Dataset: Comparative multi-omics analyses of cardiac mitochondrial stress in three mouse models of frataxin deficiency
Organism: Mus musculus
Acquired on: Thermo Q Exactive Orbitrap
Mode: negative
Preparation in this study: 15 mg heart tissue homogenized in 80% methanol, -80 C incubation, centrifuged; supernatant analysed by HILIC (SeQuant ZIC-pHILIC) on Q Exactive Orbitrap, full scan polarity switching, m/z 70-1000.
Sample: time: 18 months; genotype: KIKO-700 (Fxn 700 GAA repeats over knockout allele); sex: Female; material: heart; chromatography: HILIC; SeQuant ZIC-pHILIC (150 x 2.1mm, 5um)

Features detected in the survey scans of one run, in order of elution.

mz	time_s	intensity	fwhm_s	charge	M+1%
209.045	316	6.6e4	15	-	-
188.093	316	4.2e4	16	-	-
208.061	316	2.1e4	94	-	-
136.974	316	1.9e4	22	-	-
190.054	317	9.1e4	12	-	-
324.048	317	6.6e4	22	-	-
370.075	317	4.6e4	17	-	-
267.108	317	2.6e4	12	-	-
197.057	317	2.0e4	189	-	-
168.005	317	1.8e4	18	-	-
326.045	318	4.3e4	12	-	-
152.986	318	4.3e4	16	-	-
326.271	318	4.1e4	21	-	-
154.025	318	4.1e4	5	-	-
216.087	318	2.3e4	14	-	-
395.089	318	1.9e4	8	-	-
351.066	318	1.7e4	16	-	-
114.936	319	8.0e4	12	-	-
134.040	319	6.4e4	6	-	-
541.172	319	5.1e4	19	-	-
356.121	319	3.3e4	12	-	-
302.043	319	2.7e4	10	-	-
490.118	319	2.5e4	12	-	-
152.071	319	1.9e4	64	-	-
134.053	321	1.4e5	17	1	11
408.113	321	1.2e5	22	-	-
134.040	321	7.5e4	17	-	-
328.063	321	3.3e4	12	-	-
277.144	321	2.6e4	18	-	-
452.077	321	2.3e4	7	-	-
213.186	321	2.3e4	5	-	-
96.960	321	1.2e4	8	-	-
392.088	322	1.4e5	14	1	21
408.101	322	1.2e5	23	1	35
81.529	322	1.2e5	17	-	-
309.096	322	8.0e4	18	-	-
288.072	322	6.1e4	14	-	-
260.054	322	4.1e4	7	-	-
143.021	322	3.9e4	31	-	-
555.168	322	3.3e4	14	-	-
106.981	322	1.3e4	6	-	-
223.020	323	1.3e5	37	-	-
430.095	323	8.1e4	23	-	-
384.152	323	5.2e4	11	-	-
154.026	323	4.0e4	6	-	-
121.041	323	3.3e4	51	-	-
75.518	323	3.1e4	19	-	-
313.091	323	2.9e4	16	-	-
350.071	323	2.7e4	6	-	-
355.100	323	2.5e4	8	-	-
304.045	323	2.3e4	17	-	-
107.036	324	9.9e4	19	-	-
302.080	324	7.3e4	18	-	-
326.142	324	5.2e4	17	-	-
424.077	324	4.6e4	17	-	-
380.082	324	3.8e4	18	-	-
302.089	324	3.4e4	12	-	-
201.113	324	3.1e4	14	-	-
119.976	324	2.2e4	7	-	-
409.117	324	2.0e4	17	-	-
265.974	324	2.0e4	14	-	-
229.039	325	4.4e4	11	-	-
266.101	325	4.2e4	13	-	-
366.014	325	4.0e4	18	-	-
326.073	325	3.8e4	14	-	-
213.015	325	3.3e4	13	-	-
204.970	325	2.4e4	39	-	-
302.202	325	2.4e4	13	-	-
134.037	325	2.2e4	18	-	-
281.249	325	1.6e4	11	-	-
156.991	326	9.6e4	252	-	-
137.987	326	4.7e4	26	-	-
138.031	326	3.9e4	18	-	-
364.066	326	2.9e4	16	-	-
348.080	326	2.3e4	18	-	-
410.098	326	2.2e4	16	-	-
332.061	326	2.1e4	12	-	-
163.999	326	2.0e4	25	-	-
310.099	326	1.8e4	10	-	-
133.992	328	4.5e4	11	-	-
401.144	328	3.5e4	9	-	-
85.004	328	3.0e4	198	-	-
300.010	328	2.1e4	21	-	-
136.047	328	2.1e4	17	-	-
118.969	329	8.1e4	41	-	-
305.023	329	4.4e4	26	-	-
246.981	329	3.9e4	30	-	-
136.054	329	2.7e4	9	-	-
137.967	329	2.3e4	20	-	-
112.988	329	1.9e4	12	-	-
111.045	329	1.8e4	153	-	-
218.049	330	6.3e4	14	-	-
406.051	330	1.9e4	11	-	-
167.021	330	1.7e4	51	-	-
184.938	330	1.5e4	27	-	-
143.991	331	1.1e5	54	-	-
150.000	331	7.5e4	7	-	-
219.977	331	5.4e4	55	-	-
149.988	331	5.0e4	7	-	-
381.009	331	4.2e4	46	-	-
490.103	331	3.7e4	24	-	-
172.021	331	3.0e4	16	-	-
137.010	331	2.9e4	28	-	-
263.012	331	2.5e4	30	-	-
107.025	331	2.1e4	149	-	-
191.010	331	1.8e4	23	-	-
192.103	331	1.5e4	49	-	-
210.044	333	6.8e4	14	-	-
206.067	333	2.0e4	15	-	-
195.933	333	2.0e4	32	-	-
184.019	333	1.7e4	11	-	-
194.013	333	1.6e4	9	-	-
170.024	334	1.4e5	16	-	-
197.043	334	1.2e5	16	-	-
149.988	334	7.3e4	8	-	-
150.042	334	3.2e4	67	-	-
234.098	334	2.3e4	159	-	-
138.002	334	2.2e4	148	-	-
152.002	334	2.2e4	23	-	-
181.051	334	1.6e4	10	-	-
119.039	334	1.5e4	47	-	-
194.988	334	1.5e4	13	-	-
149.977	334	1.4e4	27	-	-
182.023	335	4.9e4	14	-	-
100.961	335	4.7e4	209	-	-
134.043	335	3.8e4	8	-	-
149.010	335	2.9e4	106	-	-
198.975	335	2.4e4	30	-	-
213.186	335	1.6e4	24	-	-
175.025	335	1.5e4	105	-	-
153.981	335	1.5e4	10	-	-
204.000	336	2.7e4	59	-	-
301.981	336	2.2e4	37	-	-
134.007	336	1.6e4	8	-	-
286.003	336	1.6e4	31	-	-
185.154	336	1.5e4	49	-	-
463.012	336	1.5e4	32	-	-
148.999	336	1.4e4	8	-	-
284.030	336	1.4e4	27	-	-
146.046	338	1.4e5	19	-	-
274.962	338	3.9e4	36	-	-
188.071	338	3.2e4	14	-	-
310.114	338	2.3e4	15	-	-
214.049	338	1.8e4	10	-	-
203.046	338	1.4e4	14	-	-
334.187	338	1.3e4	8	-	-
124.007	339	1.3e5	5	-	-
346.055	339	5.1e4	6	-	-
145.062	339	4.4e4	8	-	-
258.984	339	2.3e4	51	-	-
153.056	339	1.6e4	64	-	-
177.047	339	1.5e4	27	-	-
166.993	339	1.5e4	31	-	-
159.041	339	1.3e4	12	-	-
138.031	340	3.7e4	17	-	-
178.978	340	2.3e4	87	-	-
112.988	340	2.3e4	25	-	-
178.072	340	2.0e4	16	-	-
356.965	342	2.0e4	31	-	-
210.008	342	1.8e4	14	-	-
340.987	342	1.7e4	23	-	-
132.038	342	1.5e4	10	-	-
186.041	342	1.4e4	27	-	-
116.043	342	1.4e4	25	-	-
154.034	342	1.3e4	20	-	-
109.000	343	3.3e4	25	-	-
194.049	343	3.1e4	14	-	-
112.055	343	1.9e4	26	-	-
111.028	343	1.5e4	28	-	-
106.041	343	1.3e4	12	-	-
100.012	344	1.4e4	20	-	-
170.082	345	2.0e4	93	-	-
141.012	345	1.9e4	14	-	-
222.937	345	1.8e4	31	-	-
133.041	345	1.6e4	31	-	-
186.113	347	4.2e4	14	-	-
109.008	347	3.5e4	106	-	-
178.087	347	2.7e4	16	-	-
112.055	347	2.4e4	42	-	-
141.023	347	1.7e4	12	-	-
149.947	347	1.6e4	9	-	-
208.119	347	1.6e4	12	-	-
150.004	347	1.5e4	10	-	-
145.025	347	1.3e4	17	-	-
151.021	347	1.3e4	31	-	-
150.001	348	8.3e4	113	-	-
268.140	348	2.2e4	16	-	-
198.041	348	1.4e4	18	-	-
150.948	348	1.3e4	18	-	-
124.007	349	8.4e4	5	-	-
146.028	349	3.3e4	14	-	-
125.900	349	2.1e4	43	-	-
112.047	349	2.1e4	72	-	-
332.073	349	1.6e4	9	-	-
441.017	349	1.5e4	41	-	-
176.039	351	6.3e4	14	-	-
172.958	351	2.8e4	14	-	-
374.992	351	2.0e4	35	-	-
170.833	351	1.8e4	41	-	-
234.976	351	1.4e4	23	-	-
149.988	352	6.5e4	27	-	-
144.103	352	3.9e4	28	-	-
110.001	352	3.7e4	115	-	-
109.000	352	3.3e4	16	-	-
109.009	352	1.5e4	23	-	-
338.998	352	1.5e4	25	-	-
417.322	352	1.4e4	41	-	-
151.008	352	1.2e4	13	-	-
154.037	353	1.6e4	22	-	-
183.006	353	1.4e4	17	-	-
115.023	353	1.3e4	23	-	-
107.956	353	1.2e4	17	-	-
166.062	355	1.3e4	13	-	-
144.045	356	1.7e4	40	-	-
168.989	356	1.3e4	23	-	-
119.976	356	1.3e4	27	-	-
184.038	357	1.9e4	18	-	-
190.072	358	3.1e4	15	-	-
140.072	358	1.5e4	25	-	-
147.066	360	3.5e4	20	-	-
172.134	360	2.6e4	12	-	-
149.945	360	2.5e4	129	-	-
181.050	360	1.4e4	59	-	-
120.066	361	2.3e4	26	-	-
216.124	361	2.2e4	13	-	-
171.030	361	1.8e4	125	-	-
145.041	361	1.6e4	57	-	-
236.992	361	1.5e4	25	-	-
358.148	361	1.4e4	9	-	-
132.038	361	1.4e4	19	-	-
158.118	362	3.4e4	14	-	-
177.048	362	1.8e4	25	-	-
276.145	362	1.8e4	12	-	-
279.053	362	1.5e4	8	-	-
301.021	364	4.7e4	18	-	-
328.040	364	3.2e4	17	-	-
243.075	364	3.2e4	14	-	-
119.039	364	1.8e4	71	-	-
188.035	364	1.8e4	100	-	-
205.025	364	1.7e4	27	-	-
281.248	364	1.6e4	31	-	-
306.076	364	1.5e4	15	-	-
489.058	364	1.3e4	10	-	-
193.062	364	1.2e4	23	-	-
114.936	365	7.9e4	157	-	-
378.061	365	3.2e4	15	-	-
244.059	365	2.7e4	15	-	-
243.072	365	2.7e4	13	-	-
180.033	365	2.6e4	13	-	-
264.145	365	2.3e4	18	-	-
163.051	365	2.2e4	152	-	-
97.029	365	1.8e4	157	-	-
280.036	365	1.7e4	10	-	-
344.073	365	1.5e4	17	-	-
410.043	365	1.4e4	10	-	-
505.035	365	1.4e4	12	-	-
134.000	366	1.4e5	184	-	-
154.025	366	4.3e4	45	-	-
109.000	366	3.7e4	33	-	-
299.161	366	3.2e4	15	-	-
150.003	366	2.3e4	60	-	-
483.054	366	2.1e4	15	-	-
137.967	366	1.9e4	58	-	-
143.054	366	1.6e4	81	-	-
119.025	366	1.6e4	9	-	-
389.291	366	1.4e4	29	-	-
407.068	367	5.7e4	15	-	-
200.056	367	5.0e4	19	-	-
289.068	367	4.3e4	13	-	-
228.051	367	3.8e4	18	-	-
385.074	367	2.8e4	18	-	-
341.039	367	2.1e4	13	-	-
347.047	367	2.0e4	17	-	-
383.023	367	2.0e4	15	-	-
234.033	367	1.7e4	55	-	-
206.046	367	1.4e4	49	-	-
162.982	367	1.3e4	30	-	-
487.131	369	4.6e4	14	-	-
401.051	369	3.3e4	15	-	-
407.055	369	2.7e4	14	-	-
112.988	369	2.0e4	11	-	-
177.047	369	1.6e4	36	-	-
109.034	369	1.6e4	93	-	-
285.026	369	1.3e4	9	-	-
129.970	370	3.0e4	131	-	-
211.036	370	2.3e4	149	-	-
157.025	370	1.8e4	158	-	-
244.985	370	1.6e4	87	-	-
185.045	370	1.5e4	69	-	-
250.145	370	1.4e4	28	-	-
195.087	371	4.4e4	16	-	-
202.029	371	2.1e4	6	-	-
144.038	371	1.8e4	41	-	-
152.064	371	1.8e4	19	-	-
175.051	371	1.7e4	154	-	-
138.039	371	1.3e4	24	-	-
213.124	372	1.0e5	15	-	-
263.117	372	4.3e4	11	-	-
177.023	372	1.6e4	11	-	-
144.992	372	1.3e4	32	-	-
138.056	374	5.9e4	18	-	-
168.066	374	3.3e4	25	-	-
146.013	374	2.0e4	245	-	-
273.145	374	1.9e4	11	-	-
284.030	374	1.7e4	10	-	-
265.114	374	1.6e4	5	-	-
213.186	374	1.3e4	20	-	-
216.088	374	1.3e4	24	-	-
233.103	374	1.3e4	16	-	-
245.077	375	2.2e4	11	-	-
115.023	375	1.5e4	34	-	-
166.993	376	1.4e4	65	-	-
432.180	376	1.3e4	6	-	-
379.100	378	5.4e4	10	-	-
135.025	378	3.2e4	18	-	-
199.097	378	1.3e4	28	-	-
148.906	379	2.0e4	23	-	-
112.056	379	1.4e4	35	-	-
108.020	379	1.3e4	22	-	-
97.041	380	2.0e4	136	-	-
144.981	380	1.6e4	53	-	-
173.118	380	1.6e4	19	-	-
201.113	380	1.5e4	68	-	-
160.999	380	1.3e4	13	-	-
135.039	380	1.2e4	8	-	-
202.108	381	3.7e4	14	-	-
329.085	381	2.8e4	24	-	-
141.067	381	1.3e4	12	-	-
140.072	381	1.2e4	10	-	-
136.028	383	1.1e5	15	-	-
277.043	383	6.4e4	14	-	-
274.993	383	5.4e4	17	-	-
173.005	383	3.9e4	13	-	-
146.908	383	3.5e4	28	-	-
250.948	383	2.0e4	13	-	-
350.979	383	2.0e4	18	-	-
125.047	383	2.0e4	26	-	-
397.036	383	1.7e4	8	-	-
277.967	383	1.5e4	8	-	-
171.008	384	1.1e5	14	-	-
375.054	384	8.2e4	12	-	-
217.021	384	5.6e4	14	-	-
157.013	384	3.4e4	18	-	-
369.038	384	3.1e4	10	-	-
194.049	384	3.1e4	14	-	-
381.028	384	2.8e4	18	-	-
302.012	384	2.5e4	17	-	-
435.031	384	1.8e4	12	-	-
457.027	384	1.7e4	13	-	-
435.063	384	1.6e4	6	-	-
296.974	384	1.6e4	19	-	-
183.007	384	1.6e4	15	-	-
276.990	384	1.6e4	17	-	-
124.015	384	1.6e4	46	-	-
109.009	384	1.5e4	58	-	-
198.027	384	1.5e4	9	-	-
192.103	384	1.5e4	40	-	-
239.016	384	1.4e4	13	-	-
183.041	384	1.4e4	26	-	-
299.037	385	1.4e5	19	1	12
293.020	385	9.9e4	17	-	-
375.023	385	8.8e4	17	-	-
451.041	385	3.4e4	12	-	-
397.005	385	2.6e4	19	-	-
135.073	385	2.3e4	13	-	-
268.976	385	2.1e4	14	-	-
533.044	385	2.0e4	12	-	-
351.010	385	1.8e4	13	-	-
309.025	385	1.6e4	6	-	-
359.046	386	8.3e4	17	1	29
135.895	386	3.1e4	26	-	-
221.012	386	2.3e4	12	-	-
232.999	386	1.9e4	18	-	-
457.058	386	1.9e4	10	-	-
315.002	386	1.8e4	13	-	-
119.025	386	1.5e4	81	-	-
131.054	386	1.3e4	42	-	-
190.072	388	7.1e4	14	-	-
167.021	388	1.6e4	23	-	-
321.019	389	5.3e4	19	-	-
286.070	389	1.5e4	9	-	-
138.067	389	1.4e4	14	-	-
136.891	390	8.0e4	26	-	-
98.967	390	5.7e4	26	-	-
138.031	390	4.5e4	133	-	-
109.007	390	3.5e4	42	-	-
209.989	392	2.0e4	25	-	-
132.868	392	1.4e4	14	-	-
241.035	392	1.3e4	47	-	-
204.066	393	2.8e4	16	-	-
168.989	393	1.4e4	24	-	-
145.062	393	1.4e4	19	-	-
250.145	393	1.3e4	32	-	-
283.082	394	6.5e4	14	-	-
149.989	394	5.4e4	27	-	-
125.900	394	2.0e4	39	-	-
284.030	394	2.0e4	30	-	-
128.031	394	1.9e4	49	-	-
94.981	394	1.4e4	12	-	-
107.956	394	1.3e4	23	-	-
